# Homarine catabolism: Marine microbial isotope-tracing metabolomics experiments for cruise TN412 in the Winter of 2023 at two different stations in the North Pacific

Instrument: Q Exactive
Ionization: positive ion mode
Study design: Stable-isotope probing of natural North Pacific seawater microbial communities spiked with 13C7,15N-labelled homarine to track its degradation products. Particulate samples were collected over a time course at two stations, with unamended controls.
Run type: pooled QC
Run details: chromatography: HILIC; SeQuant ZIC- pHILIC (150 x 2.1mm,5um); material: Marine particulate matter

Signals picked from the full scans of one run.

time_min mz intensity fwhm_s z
21.56 74.061 2.3e5 35 -
21.56 85.077 2.2e5 8 -
21.56 103.087 9.0e4 7 -
21.57 102.022 1.8e5 16 -
21.59 94.546 1.0e5 34 -
21.60 82.538 2.4e5 8 -
21.70 82.538 2.6e5 14 -
21.73 122.007 2.6e5 17 -
21.73 87.092 1.3e5 4 -
21.73 140.082 9.6e4 33 -
21.73 69.045 9.3e4 5 -
21.73 62.982 8.7e4 4 -
21.73 112.087 7.4e4 6 -
21.73 102.067 6.0e4 5 -
21.74 94.546 9.6e4 12 -
21.76 74.061 2.2e5 4 -
21.79 95.050 2.1e5 12 -
21.84 60.045 2.7e5 19 -
21.84 88.076 2.4e5 99 -
21.85 74.061 2.4e5 6 -
21.88 86.061 1.2e5 254 -
21.92 98.072 2.6e5 18 -
21.93 95.044 1.4e5 218 -
21.96 95.050 2.1e5 20 -
22.02 116.002 2.0e5 156 -
22.04 140.004 1.4e5 59 -
22.04 228.196 9.6e4 308 -
22.07 94.546 8.7e4 13 -
22.13 82.538 2.5e5 17 -
22.13 102.022 2.1e5 23 -
22.15 94.546 9.5e4 14 -
22.18 74.061 2.4e5 7 -
22.21 62.061 1.8e5 46 -
22.26 60.045 2.7e5 20 -
22.27 123.055 5.5e4 13 -
22.32 74.061 2.3e5 8 -
22.35 94.546 8.4e4 18 -
22.41 137.984 5.5e4 20 -
22.51 98.072 2.7e5 22 -
22.52 102.022 1.9e5 21 -
